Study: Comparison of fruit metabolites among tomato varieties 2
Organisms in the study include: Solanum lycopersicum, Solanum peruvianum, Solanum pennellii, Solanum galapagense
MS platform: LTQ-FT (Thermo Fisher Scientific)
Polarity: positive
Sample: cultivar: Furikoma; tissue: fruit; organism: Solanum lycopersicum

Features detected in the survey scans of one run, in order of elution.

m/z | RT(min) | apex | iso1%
1101.662 | 31.03 | 9.9e3 | -
812.419 | 31.03 | 7.5e3 | -
249.206 | 31.07 | 2.7e4 | -
308.001 | 31.07 | 1.5e4 | -
309.998 | 31.07 | 1.4e4 | -
198.185 | 31.07 | 1.3e4 | -
376.023 | 31.10 | 3.2e3 | -
143.118 | 31.16 | 1.1e4 | -
266.233 | 31.26 | 3.1e4 | -
382.029 | 31.32 | 1.4e4 | -
470.357 | 31.32 | 1.0e4 | -
697.480 | 31.32 | 7.4e3 | -
810.398 | 31.35 | 3.4e4 | -
294.264 | 31.35 | 5.0e3 | -
381.035 | 31.39 | 2.2e4 | -
224.186 | 31.39 | 1.1e4 | -
143.060 | 31.39 | 6.4e3 | -
810.377 | 31.45 | 1.2e4 | -
541.615 | 31.45 | 7.7e3 | -
267.236 | 31.45 | 7.4e3 | -
318.297 | 31.48 | 1.1e4 | -
546.279 | 31.54 | 1.1e4 | -
811.401 | 31.57 | 1.2e4 | -
540.955 | 31.57 | 4.6e3 | -
786.590 | 31.60 | 8.7e3 | -
714.552 | 31.60 | 8.6e3 | -
380.041 | 31.63 | 8.4e3 | -
810.448 | 31.63 | 6.9e3 | -
811.381 | 31.63 | 6.1e3 | -
540.604 | 31.66 | 1.8e4 | -
381.036 | 31.69 | 1.8e4 | -
382.029 | 31.69 | 1.6e4 | -
784.556 | 31.69 | 7.6e3 | -
142.098 | 31.73 | 3.7e4 | -
810.900 | 31.73 | 3.0e4 | -
810.433 | 31.73 | 1.4e4 | -
198.185 | 31.73 | 1.2e4 | -
780.572 | 31.73 | 5.4e3 | -
143.118 | 31.76 | 1.3e4 | -
609.241 | 31.76 | 6.9e3 | -
540.939 | 31.79 | 1.5e4 | -
610.302 | 31.79 | 5.0e3 | -
142.098 | 31.82 | 3.6e4 | -
239.212 | 31.82 | 1.5e4 | -
541.281 | 31.85 | 2.9e4 | -
541.616 | 31.85 | 1.3e4 | -
610.211 | 31.85 | 8.7e3 | -
469.347 | 31.88 | 6.3e3 | -
783.591 | 31.88 | 5.1e3 | -
1125.685 | 31.92 | 7.6e3 | -
324.207 | 31.92 | 7.6e3 | -
786.591 | 31.95 | 8.4e3 | -
714.552 | 31.95 | 8.4e3 | -
1102.666 | 31.95 | 6.2e3 | -
235.183 | 31.98 | 3.2e4 | -
541.281 | 31.98 | 2.4e4 | -
142.098 | 32.01 | 3.1e4 | -
249.206 | 32.04 | 2.8e4 | -
784.603 | 32.04 | 6.6e3 | -
309.998 | 32.07 | 1.5e4 | -
810.602 | 32.07 | 5.7e3 | -
378.040 | 32.10 | 2.7e4 | -
810.432 | 32.10 | 1.0e4 | -
612.208 | 32.13 | 6.9e3 | -
379.035 | 32.23 | 9.2e3 | -
810.343 | 32.23 | 3.5e3 | -
143.060 | 32.26 | 6.8e3 | -
711.495 | 32.26 | 5.6e3 | -
142.098 | 32.29 | 3.7e4 | -
782.585 | 32.29 | 1.2e4 | -
610.212 | 32.32 | 7.8e3 | -
783.530 | 32.35 | 5.0e3 | -
784.570 | 32.38 | 1.6e4 | -
469.348 | 32.38 | 1.0e4 | -
266.233 | 32.41 | 3.5e4 | -
142.098 | 32.44 | 3.5e4 | -
625.276 | 32.44 | 5.4e3 | -
266.235 | 32.47 | 4.3e3 | -
309.998 | 32.50 | 1.5e4 | -
810.950 | 32.50 | 5.3e3 | -
382.029 | 32.53 | 1.4e4 | -
551.352 | 32.53 | 1.0e4 | -
781.540 | 32.56 | 9.2e3 | -
207.159 | 32.56 | 7.3e3 | -
1123.641 | 32.56 | 4.2e3 | -
730.538 | 32.62 | 5.8e3 | -
811.437 | 32.62 | 5.6e3 | -
249.206 | 32.65 | 2.8e4 | -
382.029 | 32.65 | 1.4e4 | -
239.212 | 32.65 | 1.2e4 | -
610.303 | 32.65 | 6.6e3 | -
541.282 | 32.68 | 3.0e4 | -
714.551 | 32.68 | 9.4e3 | -
271.188 | 32.68 | 8.4e3 | -
611.276 | 32.68 | 5.7e3 | -
784.570 | 32.71 | 2.2e4 | -
789.548 | 32.71 | 1.0e4 | -
207.159 | 32.71 | 7.3e3 | -
811.903 | 32.71 | 5.3e3 | -
540.939 | 32.74 | 1.3e4 | -
142.098 | 32.77 | 3.2e4 | -
228.196 | 32.80 | 3.1e4 | -
382.029 | 32.80 | 1.1e4 | -
817.513 | 32.83 | 6.5e3 | -
309.998 | 32.86 | 1.7e4 | -
382.029 | 32.89 | 1.4e4 | -
810.882 | 32.89 | 1.1e4 | -
143.060 | 32.89 | 6.0e3 | -
143.118 | 32.91 | 8.9e3 | -
781.575 | 32.91 | 6.0e3 | -
812.420 | 32.97 | 9.7e3 | -
810.875 | 32.99 | 8.6e3 | -
783.606 | 32.99 | 4.8e3 | -
780.572 | 33.02 | 8.5e3 | -
730.539 | 33.02 | 6.9e3 | -
1119.691 | 33.02 | 5.4e3 | -
236.178 | 33.02 | 5.0e3 | -
249.206 | 33.05 | 2.5e4 | -
711.497 | 33.05 | 5.9e3 | -
382.029 | 33.08 | 1.3e4 | -
810.433 | 33.08 | 1.3e4 | -
198.185 | 33.11 | 1.0e4 | -
810.449 | 33.11 | 6.2e3 | -
609.240 | 33.13 | 6.5e3 | -
810.378 | 33.16 | 1.6e4 | -
470.357 | 33.16 | 1.3e4 | -
540.939 | 33.19 | 1.3e4 | -
143.118 | 33.19 | 9.3e3 | -
235.183 | 33.22 | 3.4e4 | -
378.039 | 33.22 | 3.2e4 | -
143.060 | 33.22 | 5.6e3 | -
607.265 | 33.25 | 1.5e4 | -
1120.729 | 33.28 | 9.9e3 | -
1118.688 | 33.28 | 8.3e3 | -
784.559 | 33.28 | 7.5e3 | -
380.041 | 33.28 | 7.0e3 | -
142.098 | 33.31 | 3.5e4 | -
788.545 | 33.31 | 1.9e4 | -
308.001 | 33.31 | 1.7e4 | -
810.882 | 33.31 | 1.2e4 | -
610.295 | 33.31 | 1.2e4 | -
610.303 | 33.31 | 6.1e3 | -
784.616 | 33.31 | 4.5e3 | -
1495.777 | 33.34 | 9.5e3 | -
714.553 | 33.34 | 7.7e3 | -
780.571 | 33.34 | 7.3e3 | -
266.229 | 33.34 | 4.7e3 | -
198.185 | 33.37 | 1.1e4 | -
609.310 | 33.37 | 5.1e3 | -
782.502 | 33.37 | 3.9e3 | -
382.029 | 33.43 | 1.4e4 | -
697.481 | 33.43 | 8.2e3 | -
540.604 | 33.45 | 1.7e4 | 36
789.549 | 33.45 | 9.3e3 | -
610.212 | 33.45 | 7.4e3 | -
324.207 | 33.45 | 6.9e3 | -
1102.666 | 33.45 | 6.9e3 | -
1119.726 | 33.48 | 2.6e4 | -
810.601 | 33.48 | 6.3e3 | -
143.118 | 33.51 | 1.2e4 | -
545.944 | 33.51 | 1.2e4 | -
811.386 | 33.51 | 7.1e3 | -
540.956 | 33.51 | 6.6e3 | -
730.538 | 33.51 | 6.2e3 | -
1123.644 | 33.51 | 6.1e3 | -
309.998 | 33.54 | 1.8e4 | -
271.188 | 33.57 | 1.0e4 | -
810.449 | 33.57 | 6.9e3 | -
1119.690 | 33.60 | 5.9e3 | -
811.437 | 33.60 | 5.4e3 | -
294.264 | 33.63 | 1.3e4 | -
224.186 | 33.63 | 1.1e4 | -
785.558 | 33.63 | 6.5e3 | -
378.019 | 33.63 | 4.0e3 | -
541.282 | 33.66 | 2.8e4 | -
469.348 | 33.66 | 9.0e3 | -
271.188 | 33.69 | 1.6e4 | -
239.212 | 33.69 | 1.3e4 | -
817.515 | 33.72 | 9.5e3 | -
781.576 | 33.72 | 7.9e3 | -
711.498 | 33.72 | 7.9e3 | -
1124.644 | 33.72 | 5.2e3 | -
540.621 | 33.75 | 1.0e4 | -
1253.532 | 33.75 | 8.9e3 | -
236.178 | 33.75 | 4.5e3 | -
810.900 | 33.77 | 2.7e4 | -
1103.704 | 33.77 | 1.2e4 | -
540.630 | 33.77 | 6.1e3 | -
224.186 | 33.80 | 1.1e4 | -
540.604 | 33.83 | 1.7e4 | -
810.948 | 33.83 | 5.4e3 | -
1141.661 | 33.86 | 6.9e3 | -
1101.733 | 33.86 | 5.3e3 | -
782.540 | 33.89 | 1.6e4 | -
308.001 | 33.89 | 1.5e4 | -
810.881 | 33.89 | 1.2e4 | -
377.037 | 33.92 | 1.0e4 | -
609.240 | 33.92 | 6.7e3 | -
1119.692 | 33.92 | 5.0e3 | -
376.023 | 33.92 | 4.4e3 | -
